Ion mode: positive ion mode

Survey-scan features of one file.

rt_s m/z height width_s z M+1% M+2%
287 340.073 1.9e1 4 - - -
287 480.129 5.3e1 4 - - -
287 578.156 3.1e1 7 - - -
288 325.103 1.9e1 4 - - -
288 112.013 1.7e1 4 - - -
288 285.172 5.9e1 4 - - -
288 111.019 3.5e1 16 - - -
288 578.165 3.2e1 11 - - -
288 787.191 2.6e1 4 - - -
288 111.985 1.7e1 7 - - -
289 128.954 3.8e1 8 - - -
289 186.958 2.9e1 12 - - -
289 141.959 4.0e1 5 - - -
290 624.275 5.7e1 8 - - -
290 758.023 5.4e1 4 - - -
291 1655.350 3.8e1 2 - - -
291 679.088 3.0e1 2 - - -
291 428.070 2.7e1 4 - - -
291 1626.331 2.4e1 4 - - -
291 840.169 1.9e1 4 - - -
292 783.168 1.8e1 3 - - -
292 177.055 7.8e1 5 1 18 -
292 795.120 4.0e1 3 - - -
292 815.190 3.7e1 4 - - -
292 1597.332 2.0e1 5 - - -
293 1595.305 4.9e1 4 - - -
293 331.522 3.5e1 3 - - -
293 797.670 2.9e1 5 - - -
293 1756.439 2.1e1 2 - - -
293 1594.330 4.8e1 5 - - -
293 775.631 4.1e1 4 - - -
293 798.152 2.5e1 5 - - -
293 786.185 1.8e1 4 - - -
294 1564.312 3.6e1 4 - - -
294 211.137 3.4e1 6 - - -
294 813.184 2.4e1 4 - - -
294 796.123 1.6e1 4 - - -
294 1598.322 1.6e1 4 - - -
294 809.155 3.0e1 2 - - -
294 729.666 2.6e1 4 - - -
294 729.845 1.7e1 5 - - -
295 793.197 4.7e1 3 - - -
295 828.128 1.6e1 4 - - -
295 385.125 8.1e1 2 - - -
295 509.126 8.0e1 4 - - -
296 729.333 1.7e1 5 - - -
296 596.285 4.7e1 4 - - -
296 128.954 4.1e1 4 - - -
296 607.159 1.5e1 5 - - -
297 677.195 6.8e1 3 - - -
298 186.960 3.0e1 6 - - -
298 177.052 3.0e1 5 - - -
298 789.149 2.9e1 3 - - -
298 587.084 1.5e1 4 - - -
298 581.147 5.4e1 3 - - -
298 580.161 3.6e1 4 - - -
299 182.191 7.9e1 3 - - -
300 624.273 3.6e1 4 - - -
300 534.209 3.3e1 4 - - -
300 596.164 3.1e1 6 - - -
300 336.195 2.1e1 2 - - -
301 803.211 2.4e1 5 - - -
301 510.231 6.1e1 3 - - -
302 661.179 3.0e1 3 - - -
303 565.155 3.9e1 5 - - -
303 111.019 4.7e1 24 - - -
303 186.958 2.6e1 3 - - -
304 655.184 6.4e1 5 - - -
305 128.953 4.8e1 38 - - -
305 692.196 2.6e1 2 - - -
305 130.010 1.5e1 4 - - -
306 509.129 5.6e1 4 - - -
307 442.226 6.7e1 2 1 30 -
307 163.061 4.0e1 4 - - -
307 127.040 2.9e1 3 - - -
307 289.093 2.8e1 3 - - -
307 103.039 1.6e1 2 - - -
308 553.242 2.5e1 4 - - -
309 551.178 5.0e1 3 - - -
309 552.257 4.9e1 4 - - -
309 596.169 4.8e1 5 - - -
310 787.206 5.9e1 4 - - -
310 393.199 4.1e1 3 - - -
311 774.221 4.8e1 4 - - -
311 825.122 2.2e1 2 - - -
311 336.181 1.7e1 3 - - -
312 186.956 2.6e1 8 - - -
312 655.192 2.5e1 3 - - -
312 851.248 1.9e1 3 - - -
312 169.979 1.7e1 3 - - -
313 433.108 8.1e1 2 1 29 -
314 141.962 3.5e1 10 - - -
314 209.153 7.9e1 3 - - -
314 371.206 2.1e1 4 - - -
315 357.135 3.9e1 3 - - -
316 401.155 3.4e1 3 - - -
316 123.044 2.9e1 3 - - -
316 550.239 2.6e1 4 - - -
316 891.174 5.6e1 4 - - -
317 862.208 3.0e1 4 - - -
317 158.003 2.0e1 4 - - -
318 1040.169 4.3e1 4 1 78 -
318 588.074 7.4e1 5 - - -
318 1530.269 5.3e1 3 - - -
318 830.193 4.3e1 5 - - -
318 1532.299 4.1e1 2 - - -
318 332.091 4.1e1 5 - - -
318 589.086 2.7e1 4 - - -
319 354.086 7.2e1 5 - - -
319 757.208 6.4e1 4 - - -
319 731.246 2.4e1 4 - - -
319 1009.194 3.9e1 4 - - -
320 592.053 5.8e1 4 - - -
320 525.124 5.1e1 6 - - -
320 771.205 4.1e1 4 - - -
320 590.077 3.2e1 4 - - -
320 330.069 2.5e1 4 - - -
320 301.069 2.6e1 2 - - -
321 133.101 8.1e1 3 - - -
321 508.115 6.0e1 4 1 54 -
321 845.198 3.8e1 3 - - -
321 137.100 2.9e1 3 - - -
322 195.140 6.8e1 3 - - -
322 625.164 1.8e1 3 - - -
322 730.192 1.8e1 2 - - -
322 149.132 3.3e1 3 - - -
323 141.959 4.4e1 18 - - -
323 801.217 2.7e1 5 - - -
323 158.001 2.2e1 5 - - -
323 477.096 2.0e1 3 - - -
323 223.131 4.6e1 2 - - -
323 521.223 2.4e1 8 - - -
324 835.261 8.1e1 4 - - -
324 185.126 1.6e1 2 - - -
325 520.227 6.7e1 8 - - -
325 111.986 2.2e1 7 - - -
326 772.213 1.7e1 5 - - -
326 347.078 1.7e1 3 - - -
326 130.968 5.9e1 63 - - -
326 802.204 2.0e1 6 - - -
327 158.005 2.9e1 21 - - -
328 686.183 2.1e1 4 - - -
330 392.257 4.1e1 4 - - -
331 811.164 1.7e1 4 - - -
331 111.982 1.9e1 16 - - -
331 463.197 1.5e1 3 - - -
332 963.264 3.7e1 3 - - -
332 130.011 1.6e1 4 - - -
332 671.193 5.9e1 2 - - -
332 186.962 2.9e1 3 - - -
332 791.161 2.8e1 4 - - -
332 692.232 2.2e1 4 - - -
333 514.149 4.1e1 4 - - -
333 177.057 2.8e1 6 - - -
333 771.204 3.4e1 10 - - -
334 802.212 3.7e1 3 - - -
334 793.173 1.5e1 4 - - -
335 835.248 6.7e1 3 - - -
336 128.952 4.9e1 11 - - -
338 186.961 3.8e1 4 - - -
338 741.211 2.8e1 4 - - -
339 599.305 7.8e1 3 - - -
339 563.285 3.9e1 4 - - -
340 997.298 2.5e1 7 - - -
340 766.293 3.1e1 2 - - -
341 804.222 2.8e1 3 - - -
342 568.170 3.6e1 3 - - -
342 769.199 2.3e1 6 - - -
342 741.195 5.9e1 3 - - -
343 739.176 3.8e1 3 - - -
344 493.130 4.4e1 7 - - -
345 115.965 1.8e1 9 - - -
347 110.021 1.6e1 4 - - -
348 331.080 4.3e1 7 - - -
348 412.032 3.6e1 4 - - -
348 1212.639 2.4e1 4 - - -
348 271.194 4.7e1 4 - - -
348 141.962 4.5e1 17 - - -
348 595.292 2.3e1 2 - - -
350 719.217 5.6e1 4 - - -
350 755.257 2.0e1 3 - - -
352 1213.682 4.2e1 3 - - -
352 113.965 8.2e1 52 - - -
353 227.025 2.8e1 4 - - -
354 112.017 2.4e1 38 - - -
354 775.189 5.0e1 5 1 53 -
355 139.041 5.1e1 5 - - -
355 237.961 6.0e1 5 - - -
355 121.030 2.7e1 2 - - -
355 984.809 1.5e1 6 - - -
356 115.966 1.6e1 7 - - -
356 689.206 4.1e1 4 - - -
357 527.158 3.7e1 5 - - -
357 341.144 3.0e1 3 - - -
357 358.144 3.3e1 3 - - -
360 745.190 2.8e1 4 - - -
360 158.004 2.6e1 13 - - -
361 154.990 1.6e1 13 - - -
363 186.959 3.9e1 4 - - -
363 631.159 4.6e1 3 - - -
364 271.188 2.4e1 3 - - -
364 775.209 7.1e1 4 - - -
365 659.189 8.2e1 5 - - -
366 527.139 3.2e1 5 - - -
366 130.967 5.4e1 7 - - -
369 865.249 2.0e1 3 - - -
369 169.979 1.8e1 6 - - -
370 158.005 2.6e1 12 - - -
372 112.018 2.3e1 13 - - -
373 128.953 5.5e1 46 - - -
373 111.985 1.9e1 13 - - -
373 186.955 4.1e1 7 - - -
374 342.314 6.8e1 2 - - -
374 643.166 4.2e1 3 - - -
374 177.057 1.6e1 3 - - -
375 1123.346 2.1e1 4 - - -
376 316.159 4.1e1 4 - - -
376 100.506 1.6e1 4 - - -
377 331.077 2.5e1 5 - - -
378 112.015 2.7e1 12 - - -
378 599.166 2.1e1 2 - - -
378 690.210 2.5e1 3 - - -
379 415.176 2.4e1 4 - - -
379 509.145 2.1e1 4 - - -
379 431.135 6.4e1 5 - - -
379 197.150 4.7e1 3 - - -
379 422.280 4.4e1 3 - - -
380 161.134 4.7e1 3 - - -
380 806.338 2.7e1 3 - - -
380 463.300 2.6e1 3 - - -
380 614.142 2.8e1 5 - - -
381 102.012 1.6e1 6 - - -
381 669.177 6.5e1 5 1 53 -
382 731.227 1.9e1 3 - - -
382 115.967 1.5e1 12 - - -
382 442.262 3.8e1 3 - - -
384 807.686 5.1e1 4 2 108 -
384 130.009 1.8e1 5 - - -
385 810.269 8.2e1 4 - - -
385 806.195 7.8e1 3 2 93 -
385 817.179 7.4e1 2 - - -
385 1575.492 6.2e1 3 1 62 -
385 177.057 5.8e1 4 - - -
385 760.221 4.5e1 4 - - -
385 743.209 4.2e1 4 - - -
385 879.174 3.3e1 5 - - -
385 418.081 3.2e1 4 - - -
385 858.260 3.1e1 4 - - -
385 1610.365 3.1e1 2 - - -
385 575.182 2.3e1 2 - - -
385 1197.331 1.9e1 3 - - -
385 255.209 6.2e1 4 - - -
385 803.210 5.7e1 4 - - -
385 573.157 2.0e1 2 - - -
385 656.102 1.9e1 3 - - -
385 979.295 1.8e1 5 - - -
386 141.959 4.7e1 28 - - -
386 818.201 3.3e1 4 - - -
387 186.953 3.0e1 3 - - -
387 186.957 4.0e1 10 - - -
388 730.208 3.7e1 5 - - -
389 166.087 4.6e1 3 - - -
389 1461.527 3.7e1 5 - - -
390 419.095 8.3e1 3 - - -
391 112.018 3.1e1 4 - - -
391 169.980 2.1e1 6 - - -
392 130.008 1.7e1 10 - - -
393 154.999 1.9e1 3 - - -
393 110.017 2.5e1 4 - - -
395 186.960 3.9e1 11 - - -
396 115.970 1.7e1 5 - - -
396 761.251 1.6e1 4 - - -
397 801.281 2.8e1 3 - - -
397 549.300 8.3e1 4 - - -
397 729.367 2.5e1 4 - - -
400 100.508 1.5e1 34 - - -
400 111.985 2.6e1 10 - - -
401 112.018 2.5e1 6 - - -
401 115.965 2.3e1 5 - - -
402 145.931 1.8e1 7 - - -
403 317.250 2.1e1 3 - - -
404 110.019 2.0e1 10 - - -
405 141.962 5.5e1 15 - - -
405 839.269 2.9e1 4 - - -
407 821.232 3.2e1 2 - - -
407 110.015 1.9e1 3 - - -
408 285.170 4.2e1 4 - - -
408 759.393 2.7e1 4 - - -
408 154.994 2.0e1 2 - - -
408 186.957 4.4e1 12 - - -
408 158.004 3.0e1 9 - - -
408 974.350 2.9e1 4 - - -
409 115.967 2.0e1 16 - - -
410 111.019 7.5e1 71 - - -
410 141.958 4.5e1 7 - - -
410 791.220 2.5e1 5 - - -
413 130.968 6.6e1 51 - - -
413 186.961 4.1e1 4 - - -
413 111.982 2.2e1 6 - - -
414 128.951 5.8e1 6 - - -
415 158.003 3.2e1 2 - - -
416 111.987 2.9e1 4 - - -
418 186.957 4.7e1 8 - - -
419 128.952 5.1e1 3 - - -
419 563.278 2.0e1 5 - - -
420 171.994 1.6e1 5 - - -
421 113.963 6.4e1 7 - - -
421 557.162 5.7e1 5 - - -
421 112.017 3.5e1 25 - - -
421 616.283 2.5e1 5 - - -
421 631.139 1.9e1 3 - - -
422 113.965 7.1e1 43 - - -
422 128.955 5.9e1 6 - - -
423 141.962 5.4e1 8 - - -
423 143.961 1.7e1 5 - - -
424 130.967 6.0e1 16 - - -
424 110.018 2.2e1 13 - - -
425 102.014 1.5e1 3 - - -
426 714.067 8.1e1 3 1 67 24
426 330.077 4.8e1 6 - - -
426 112.014 2.6e1 5 - - -
426 426.033 1.8e1 4 - - -
429 909.292 2.1e1 4 - - -
429 695.398 6.3e1 3 - - -
430 346.259 8.3e1 4 - - -
430 1091.496 8.1e1 3 1 95 -
430 594.284 6.3e1 4 1 40 -
430 706.369 5.8e1 3 - - -
430 719.369 5.2e1 4 - - -
430 386.156 3.1e1 5 - - -
430 1038.588 3.0e1 3 - - -
430 1041.602 2.6e1 3 - - -
430 347.257 2.4e1 3 - - -
430 117.070 1.5e1 3 - - -
430 360.279 7.7e1 6 - - -
430 301.072 6.8e1 5 - - -
430 365.141 6.8e1 4 - - -
430 133.102 6.8e1 5 - - -
430 604.418 6.3e1 4 - - -
430 167.142 4.8e1 5 - - -
430 135.116 4.4e1 4 - - -
430 239.183 4.2e1 5 - - -
430 265.216 3.5e1 2 - - -
430 368.186 2.6e1 5 - - -
430 328.249 2.5e1 3 - - -
430 121.101 2.4e1 3 - - -
430 249.189 1.7e1 3 - - -
431 692.353 6.2e1 4 - - -
431 387.146 4.6e1 6 - - -
431 815.299 1.8e1 3 - - -
431 374.293 7.1e1 6 - - -
431 307.088 5.2e1 3 - - -
432 1462.390 1.5e1 5 - - -
433 315.234 4.8e1 4 - - -
433 297.222 8.1e1 4 - - -
434 675.234 4.0e1 4 - - -
435 145.931 1.5e1 8 - - -
436 139.983 1.7e1 7 - - -
437 293.215 2.3e1 2 - - -
438 158.001 2.8e1 6 - - -
438 331.086 3.2e1 3 - - -
438 115.966 1.7e1 12 - - -
439 154.996 1.8e1 4 - - -
440 130.011 1.9e1 8 - - -
441 158.004 2.3e1 3 - - -
441 112.959 1.6e1 2 - - -
442 110.018 2.6e1 24 - - -
443 186.957 5.0e1 11 - - -
445 130.968 7.1e1 21 - - -
445 396.223 3.1e1 4 - - -
445 111.982 2.7e1 9 - - -
445 433.112 2.3e1 5 - - -
445 127.037 1.7e1 4 - - -
447 113.965 6.9e1 7 - - -
447 100.507 1.8e1 22 - - -
448 141.960 5.2e1 24 - - -
448 599.176 3.6e1 4 - - -
448 169.972 1.6e1 5 - - -
449 158.005 2.9e1 8 - - -
449 128.953 7.2e1 25 - - -
450 186.957 4.2e1 7 - - -
450 1463.894 1.6e1 6 - - -
451 112.960 1.8e1 9 - - -
452 323.083 8.0e1 3 - - -
452 113.963 5.5e1 3 - - -
452 555.154 2.1e1 4 - - -
452 238.068 5.1e1 3 - - -
452 211.136 3.3e1 5 - - -
453 169.983 1.6e1 7 - - -
454 615.301 2.7e1 3 - - -
454 112.018 2.5e1 5 - - -
454 613.303 4.4e1 3 - - -
455 363.296 1.7e1 4 - - -
455 684.478 7.2e1 3 - - -
455 133.100 6.4e1 5 - - -
455 710.400 5.3e1 4 - - -
455 817.344 2.0e1 3 - - -
455 121.103 2.0e1 4 - - -
456 1044.634 8.4e1 4 - - -
456 135.117 7.6e1 5 - - -
